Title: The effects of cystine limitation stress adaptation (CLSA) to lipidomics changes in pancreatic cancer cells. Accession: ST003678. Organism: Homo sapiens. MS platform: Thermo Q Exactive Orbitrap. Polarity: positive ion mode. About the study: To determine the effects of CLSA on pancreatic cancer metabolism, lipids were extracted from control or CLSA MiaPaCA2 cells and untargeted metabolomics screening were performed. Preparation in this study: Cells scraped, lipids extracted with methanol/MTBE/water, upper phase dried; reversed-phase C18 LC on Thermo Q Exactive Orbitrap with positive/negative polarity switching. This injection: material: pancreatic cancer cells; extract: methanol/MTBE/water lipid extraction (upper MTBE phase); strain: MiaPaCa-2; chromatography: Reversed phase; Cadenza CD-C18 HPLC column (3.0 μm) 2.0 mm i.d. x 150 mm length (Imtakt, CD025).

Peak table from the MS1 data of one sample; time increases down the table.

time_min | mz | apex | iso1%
0.16 | 182.9853 | 3.9e6 | -
0.30 | 257.1384 | 3.5e5 | -
0.34 | 144.1747 | 4.4e6 | -
0.90 | 206.1388 | 3.5e5 | -
1.01 | 144.1748 | 4.6e6 | -
1.01 | 488.3585 | 3.4e5 | -
1.16 | 414.2487 | 3.8e5 | -
1.16 | 362.1809 | 3.6e5 | -
1.24 | 337.2051 | 3.6e5 | -
1.37 | 182.9853 | 3.9e5 | -
1.40 | 578.3537 | 4.0e5 | -
1.40 | 199.1887 | 3.5e5 | -
1.44 | 323.1895 | 5.4e5 | -
1.48 | 262.1286 | 3.4e5 | -
1.82 | 157.1700 | 3.1e6 | -
1.87 | 230.1864 | 6.1e6 | -
1.87 | 432.2804 | 5.6e6 | -
1.87 | 300.2012 | 5.6e6 | -
1.87 | 204.1232 | 5.4e6 | -
1.87 | 218.1864 | 5.4e6 | -
1.87 | 388.2542 | 5.2e6 | -
1.87 | 314.0917 | 5.1e6 | -
1.87 | 305.0511 | 5.1e6 | -
1.87 | 167.0928 | 4.2e6 | -
1.87 | 266.1656 | 4.2e6 | -
1.87 | 219.1129 | 4.0e6 | -
1.87 | 256.1754 | 3.9e6 | -
1.87 | 239.1490 | 3.3e6 | -
1.87 | 163.1230 | 3.1e6 | -
1.87 | 161.1285 | 3.1e6 | -
1.87 | 188.1758 | 2.7e6 | -
1.87 | 263.2230 | 2.3e6 | -
1.87 | 383.1676 | 1.6e6 | -
1.87 | 158.1540 | 1.1e6 | -
1.87 | 189.1347 | 9.5e5 | -
1.87 | 238.1656 | 5.8e5 | -
1.92 | 272.1856 | 3.8e6 | 17
1.92 | 599.3904 | 3.2e6 | -
1.92 | 195.1229 | 3.2e6 | -
1.92 | 259.1517 | 3.1e6 | -
1.92 | 157.0836 | 2.8e6 | -
1.92 | 170.0813 | 2.5e6 | -
1.92 | 333.1806 | 2.5e6 | -
1.92 | 298.0969 | 2.3e6 | -
1.92 | 267.1205 | 2.2e6 | -
1.92 | 311.1465 | 2.1e6 | -
1.92 | 180.1020 | 2.1e6 | -
1.92 | 416.2279 | 1.8e6 | -
1.92 | 327.1414 | 1.7e6 | -
1.92 | 151.0966 | 1.7e6 | -
1.92 | 242.2841 | 1.7e6 | -
1.92 | 323.1465 | 1.6e6 | -
1.92 | 245.1367 | 1.6e6 | -
1.92 | 367.1727 | 1.6e6 | -
1.92 | 272.1491 | 1.6e6 | -
1.92 | 394.2278 | 1.5e6 | -
1.92 | 339.1416 | 1.5e6 | -
1.92 | 283.1157 | 1.3e6 | -
1.92 | 289.1631 | 1.1e6 | -
1.92 | 309.1310 | 1.1e6 | -
1.92 | 231.1213 | 1.0e6 | -
1.92 | 211.0928 | 1.0e6 | -
1.92 | 341.1573 | 9.7e5 | -
1.92 | 441.2095 | 8.0e5 | -
1.92 | 186.1126 | 7.4e5 | -
1.92 | 261.2074 | 6.9e5 | -
1.96 | 218.1388 | 5.1e6 | -
1.96 | 246.1700 | 3.8e6 | -
1.96 | 430.2439 | 3.8e6 | -
1.96 | 262.1649 | 3.6e6 | -
1.96 | 169.0860 | 3.4e6 | -
1.96 | 193.1436 | 3.3e6 | -
1.96 | 288.1805 | 3.3e6 | -
1.96 | 302.1962 | 3.2e6 | 19
1.96 | 244.1544 | 3.2e6 | -
1.96 | 258.1700 | 3.1e6 | -
1.96 | 183.1018 | 2.9e6 | -
1.96 | 170.0663 | 2.7e6 | -
1.96 | 274.1647 | 2.7e6 | -
1.96 | 151.0353 | 2.4e6 | -
1.96 | 260.1493 | 2.4e6 | -
1.96 | 188.1282 | 2.3e6 | -
1.96 | 300.1806 | 2.2e6 | -
1.96 | 286.2013 | 2.1e6 | -
1.96 | 269.1361 | 2.1e6 | -
1.96 | 171.1016 | 2.0e6 | -
1.96 | 211.1330 | 1.9e6 | -
1.96 | 300.2169 | 1.9e6 | -
1.96 | 295.1521 | 1.7e6 | -
1.96 | 267.1580 | 1.6e6 | -
1.96 | 237.1698 | 1.6e6 | -
1.96 | 230.1388 | 1.6e6 | -
1.96 | 271.1527 | 1.6e6 | -
1.96 | 234.1337 | 1.6e6 | -
1.96 | 227.1279 | 1.5e6 | -
1.96 | 314.1961 | 1.5e6 | -
1.96 | 293.1361 | 1.5e6 | -
1.96 | 257.1365 | 1.4e6 | -
1.96 | 151.0755 | 1.3e6 | -
1.96 | 153.0911 | 1.2e6 | -
1.96 | 329.1944 | 1.2e6 | -
1.96 | 405.2483 | 1.2e6 | -
1.96 | 199.1331 | 1.2e6 | -
1.96 | 325.1624 | 1.1e6 | -
1.96 | 330.1910 | 1.1e6 | -
1.96 | 279.1587 | 1.1e6 | -
1.96 | 285.1694 | 1.1e6 | -
1.96 | 384.2750 | 1.1e6 | -
1.96 | 253.1426 | 1.0e6 | -
1.96 | 185.1176 | 1.0e6 | -
1.96 | 283.1530 | 1.0e6 | -
1.96 | 199.0967 | 1.0e6 | -
1.96 | 340.2594 | 1.0e6 | -
1.96 | 252.1806 | 9.8e5 | -
1.96 | 187.0967 | 9.5e5 | -
1.96 | 385.1833 | 9.3e5 | -
1.96 | 285.1313 | 9.0e5 | -
1.96 | 324.2017 | 8.9e5 | -
1.96 | 225.1103 | 8.7e5 | -
1.96 | 237.1106 | 8.6e5 | -
1.96 | 204.1595 | 7.9e5 | -
1.96 | 218.1752 | 7.9e5 | -
1.96 | 294.1913 | 7.8e5 | -
1.96 | 388.2332 | 7.6e5 | -
1.96 | 141.0910 | 7.6e5 | -
1.96 | 243.1223 | 6.9e5 | -
1.96 | 165.0911 | 6.3e5 | -
1.96 | 370.2227 | 6.1e5 | -
1.96 | 220.1544 | 5.5e5 | -
2.02 | 384.2958 | 5.9e6 | -
2.02 | 389.2508 | 5.3e6 | -
2.02 | 290.1962 | 4.5e6 | -
2.02 | 447.2929 | 3.8e6 | -
2.02 | 326.2537 | 3.6e6 | -
2.02 | 274.2013 | 3.1e6 | -
2.02 | 211.0967 | 2.8e6 | -
2.02 | 346.2589 | 2.8e6 | -
2.02 | 260.1857 | 2.7e6 | -
2.02 | 273.0892 | 2.6e6 | -
2.02 | 216.1595 | 2.6e6 | -
2.02 | 230.1751 | 2.5e6 | -
2.02 | 244.1908 | 2.4e6 | -
2.02 | 202.1075 | 2.3e6 | -
2.02 | 149.0598 | 2.2e6 | -
2.02 | 328.2482 | 2.1e6 | -
2.02 | 276.1806 | 2.1e6 | -
2.02 | 310.2226 | 2.1e6 | -
2.02 | 309.2271 | 2.0e6 | -
2.02 | 422.2590 | 2.0e6 | -
2.02 | 207.1592 | 2.0e6 | -
2.02 | 255.1590 | 1.9e6 | -
2.02 | 314.2326 | 1.9e6 | -
2.02 | 258.2065 | 1.8e6 | -
2.02 | 356.2795 | 1.7e6 | -
2.02 | 334.2223 | 1.7e6 | -
2.02 | 370.2594 | 1.7e6 | -
2.02 | 358.2225 | 1.6e6 | -
2.02 | 213.1487 | 1.5e6 | -
2.02 | 227.1642 | 1.5e6 | -
2.02 | 386.2539 | 1.4e6 | -
2.02 | 278.1964 | 1.4e6 | -
2.02 | 229.1434 | 1.4e6 | -
2.02 | 181.1223 | 1.4e6 | -
2.02 | 296.2431 | 1.4e6 | -
2.02 | 292.1756 | 1.4e6 | -
2.02 | 328.2119 | 1.4e6 | -
2.02 | 213.1124 | 1.4e6 | -
2.02 | 505.3353 | 1.3e6 | -
2.02 | 342.2276 | 1.3e6 | -
2.02 | 197.1175 | 1.3e6 | -
2.02 | 276.2170 | 1.3e6 | -
2.02 | 241.1436 | 1.3e6 | -
2.02 | 195.1381 | 1.2e6 | -
2.02 | 243.1592 | 1.2e6 | -
2.02 | 209.1537 | 1.1e6 | -
2.02 | 237.1487 | 1.1e6 | -
2.02 | 290.2327 | 1.0e6 | -
2.02 | 372.2381 | 9.8e5 | -
2.02 | 239.1642 | 9.5e5 | -
2.02 | 225.1486 | 9.3e5 | -
2.02 | 269.1747 | 9.0e5 | -
2.02 | 232.1908 | 8.4e5 | -
2.02 | 428.3008 | 7.5e5 | -
2.02 | 354.2640 | 7.4e5 | -
2.02 | 234.1701 | 7.0e5 | -
2.02 | 303.2360 | 7.0e5 | -
2.07 | 312.2168 | 4.0e6 | -
2.07 | 163.1329 | 3.7e6 | -
2.07 | 288.2170 | 3.5e6 | -
2.07 | 330.2275 | 3.5e6 | 25
2.07 | 251.1390 | 3.3e6 | -
2.07 | 358.2588 | 2.9e6 | -
2.07 | 304.2119 | 2.9e6 | -
2.07 | 332.2431 | 2.8e6 | -
2.07 | 344.2432 | 2.7e6 | -
2.07 | 286.1650 | 2.0e6 | -
2.07 | 372.2745 | 2.0e6 | -
2.07 | 374.2901 | 2.0e6 | -
2.07 | 396.2474 | 1.8e6 | -
2.07 | 228.1959 | 1.6e6 | -
2.07 | 171.1493 | 1.5e6 | -
2.07 | 348.2745 | 1.4e6 | -
2.07 | 308.2067 | 1.4e6 | -
2.07 | 264.1804 | 1.4e6 | -
2.07 | 403.1751 | 1.3e6 | -
2.07 | 400.2694 | 1.3e6 | -
2.07 | 241.1799 | 1.3e6 | -
2.07 | 384.2855 | 1.3e6 | -
2.07 | 300.2533 | 1.2e6 | -
2.07 | 336.2380 | 1.1e6 | -
2.07 | 306.2276 | 1.1e6 | -
2.07 | 334.2587 | 1.0e6 | -
2.07 | 194.1177 | 1.0e6 | -
2.07 | 322.2224 | 8.0e5 | -
2.07 | 157.0860 | 7.5e5 | -
2.07 | 193.1224 | 7.2e5 | -
2.07 | 270.2063 | 6.8e5 | -
2.11 | 500.3796 | 5.5e6 | -
2.11 | 298.2013 | 4.8e6 | -
2.11 | 558.4212 | 4.7e6 | -
2.11 | 387.1801 | 4.5e6 | -
2.11 | 446.2537 | 3.3e6 | 29
2.11 | 460.2692 | 3.3e6 | 39
2.11 | 474.2853 | 3.1e6 | 31
2.11 | 420.2017 | 2.7e6 | -
2.11 | 326.2327 | 2.7e6 | -
2.11 | 400.3059 | 1.3e6 | -
2.11 | 302.2690 | 1.3e6 | -
2.11 | 426.3062 | 1.1e6 | -
2.11 | 378.2851 | 1.1e6 | -
2.11 | 398.2901 | 9.8e5 | -
2.11 | 332.1703 | 8.7e5 | -
2.11 | 250.1438 | 8.5e5 | -
2.11 | 223.1693 | 4.7e5 | -
2.16 | 376.2592 | 6.1e6 | -
2.16 | 421.3173 | 4.0e6 | -
2.16 | 319.1864 | 2.4e6 | -
2.16 | 327.0080 | 2.2e6 | -
2.16 | 320.2948 | 2.0e6 | -
2.16 | 223.0956 | 2.0e6 | -
2.16 | 329.0050 | 1.9e6 | -
2.16 | 258.1370 | 1.9e6 | -
2.16 | 263.0815 | 1.8e6 | -
2.16 | 192.1383 | 1.8e6 | -
2.16 | 149.0234 | 1.8e6 | -
2.16 | 324.2169 | 1.4e6 | -
2.16 | 354.2274 | 1.3e6 | -
2.16 | 484.3483 | 1.2e6 | -
2.16 | 340.2118 | 1.2e6 | -
2.16 | 414.3213 | 1.2e6 | -
2.16 | 207.1745 | 1.1e6 | -
2.16 | 255.1954 | 1.0e6 | -
2.16 | 380.3006 | 1.0e6 | -
2.16 | 215.1643 | 9.6e5 | -
2.16 | 406.3166 | 8.8e5 | -
2.16 | 169.1223 | 7.1e5 | -
2.22 | 516.3328 | 4.2e6 | 37
2.22 | 616.4634 | 3.8e6 | 38
2.22 | 302.2326 | 3.3e6 | -
2.22 | 330.2639 | 2.5e6 | 18
2.22 | 228.0148 | 2.4e6 | -
2.22 | 402.2852 | 2.3e6 | -
2.22 | 386.2902 | 2.1e6 | -
2.22 | 396.2743 | 1.9e6 | -
2.22 | 360.2016 | 1.5e6 | -
2.22 | 312.1805 | 1.2e6 | -
2.22 | 594.1606 | 1.1e6 | -
2.22 | 316.2846 | 1.1e6 | -
2.22 | 382.2589 | 9.0e5 | -
2.22 | 492.3168 | 8.8e5 | -
2.22 | 368.2431 | 8.5e5 | -
2.22 | 464.2856 | 7.9e5 | -
2.22 | 364.2692 | 7.1e5 | -
2.22 | 345.2465 | 6.9e5 | -
2.22 | 271.2267 | 6.4e5 | -
2.27 | 450.2902 | 3.2e6 | 32
2.27 | 674.5052 | 3.1e6 | 35
2.27 | 304.2484 | 2.4e6 | -
2.27 | 404.2643 | 2.3e6 | -
2.27 | 390.2485 | 1.9e6 | 19
2.27 | 158.1540 | 1.9e6 | -
2.27 | 306.2638 | 1.8e6 | -
2.27 | 285.2060 | 1.7e6 | -
2.27 | 432.2958 | 1.7e6 | -
2.27 | 257.1747 | 1.6e6 | -
2.27 | 320.2432 | 1.4e6 | -
2.27 | 404.3009 | 1.3e6 | -
2.27 | 348.3262 | 1.3e6 | -
2.27 | 376.3057 | 1.1e6 | -
2.27 | 287.2216 | 9.6e5 | -
2.27 | 294.2275 | 9.6e5 | -
2.27 | 388.3422 | 8.9e5 | -
2.27 | 281.1745 | 8.8e5 | -
2.27 | 460.3269 | 7.9e5 | -
2.27 | 448.2543 | 7.7e5 | -
2.27 | 422.2745 | 7.4e5 | -
2.27 | 432.3323 | 7.3e5 | -
2.27 | 458.3477 | 7.0e5 | -
2.27 | 311.2212 | 7.0e5 | -
2.27 | 197.1536 | 6.6e5 | -
2.27 | 412.3060 | 6.5e5 | -
2.27 | 376.1966 | 6.0e5 | -
2.27 | 330.3001 | 5.9e5 | -
2.27 | 350.1810 | 5.6e5 | -
2.27 | 456.3321 | 5.2e5 | -
2.27 | 506.3323 | 5.1e5 | -
2.27 | 225.1850 | 4.7e5 | -
2.31 | 274.2740 | 4.9e6 | -
2.31 | 285.1056 | 3.6e6 | -
2.31 | 387.1929 | 3.2e6 | -
2.31 | 416.3009 | 2.2e6 | 30
2.31 | 446.3113 | 1.8e6 | -
2.31 | 341.3162 | 1.7e6 | -
2.31 | 404.3371 | 1.4e6 | -
2.31 | 262.2013 | 1.3e6 | -
2.31 | 402.3214 | 1.3e6 | -
2.31 | 346.2951 | 9.4e5 | -
2.31 | 167.0129 | 9.2e5 | -
2.31 | 227.2006 | 8.1e5 | -
2.31 | 444.3321 | 7.9e5 | -
2.31 | 464.3219 | 7.8e5 | -
2.31 | 412.3421 | 7.4e5 | -
2.31 | 428.3371 | 7.2e5 | -
2.31 | 536.3418 | 6.9e5 | -
2.31 | 436.2907 | 5.7e5 | -
2.31 | 480.3172 | 5.5e5 | -
2.31 | 407.2834 | 5.4e5 | -
2.31 | 446.3476 | 5.3e5 | -
2.31 | 167.1544 | 5.2e5 | -
2.31 | 490.3031 | 4.7e5 | -
2.31 | 449.2941 | 4.7e5 | -
2.31 | 444.2959 | 4.6e5 | -
2.31 | 373.3138 | 4.3e5 | -
2.31 | 368.2796 | 3.9e5 | -
2.31 | 326.2688 | 3.7e5 | -
2.37 | 313.3212 | 5.3e6 | -
2.37 | 488.3142 | 3.9e6 | -
2.37 | 400.3421 | 3.7e6 | 27
2.37 | 493.3750 | 3.4e6 | -
2.37 | 386.3265 | 2.6e6 | 28
2.37 | 291.0894 | 2.4e6 | -
2.37 | 245.1748 | 2.2e6 | -
2.37 | 358.2951 | 2.2e6 | -
2.37 | 732.5471 | 2.0e6 | 37
2.37 | 409.2809 | 1.8e6 | 32
2.37 | 228.2687 | 1.7e6 | -
2.37 | 362.2901 | 1.7e6 | -
2.37 | 418.3165 | 1.4e6 | -
2.37 | 474.2987 | 1.3e6 | -
2.37 | 416.3372 | 1.2e6 | -
2.37 | 248.1857 | 1.1e6 | -
2.37 | 479.3595 | 1.1e6 | -
2.37 | 438.2709 | 1.1e6 | -
2.37 | 384.3107 | 1.0e6 | -
2.37 | 231.1591 | 1.0e6 | -
2.37 | 522.3647 | 1.0e6 | -
2.37 | 414.3577 | 7.4e5 | -
2.37 | 352.2482 | 6.4e5 | -
2.37 | 476.2854 | 6.2e5 | -
2.37 | 500.3948 | 5.6e5 | -
2.37 | 229.1799 | 4.6e5 | -
2.42 | 344.2796 | 2.6e6 | -
2.42 | 288.2898 | 2.5e6 | -
2.42 | 350.2537 | 1.4e6 | -
2.42 | 243.1956 | 1.3e6 | -
2.42 | 327.2528 | 9.8e5 | -
2.42 | 344.1045 | 9.4e5 | -
2.42 | 344.3158 | 8.3e5 | -
2.42 | 286.2739 | 8.1e5 | -
2.42 | 374.3266 | 7.0e5 | -
2.42 | 341.2321 | 5.7e5 | -
2.42 | 502.3373 | 5.4e5 | -
2.42 | 253.1797 | 4.9e5 | -
2.48 | 352.2609 | 3.8e6 | -
2.48 | 400.2955 | 3.3e6 | -
2.48 | 214.2529 | 3.0e6 | -
2.48 | 299.2219 | 2.8e6 | -
2.48 | 320.2068 | 2.8e6 | -
2.48 | 343.2479 | 2.3e6 | -
2.48 | 267.1954 | 1.9e6 | -
2.48 | 388.3056 | 1.7e6 | -
2.48 | 328.3209 | 1.4e6 | -
2.48 | 297.2425 | 9.8e5 | -
2.48 | 430.3529 | 9.7e5 | -
2.48 | 420.3320 | 9.7e5 | -
2.48 | 313.2372 | 5.8e5 | -
2.53 | 230.2478 | 6.0e6 | -
2.53 | 402.2746 | 5.8e6 | 20
2.53 | 153.1274 | 4.4e6 | -
2.53 | 362.2536 | 2.8e6 | -
2.53 | 342.2637 | 2.5e6 | -
2.53 | 272.2584 | 2.4e6 | -
2.53 | 452.3218 | 2.3e6 | -
2.53 | 325.2373 | 2.3e6 | -
2.53 | 201.1485 | 2.2e6 | -
2.53 | 364.2330 | 2.1e6 | -
2.53 | 332.2794 | 2.1e6 | -
2.53 | 244.2635 | 1.9e6 | -
2.53 | 260.2221 | 1.7e6 | -
2.53 | 790.5880 | 1.7e6 | -
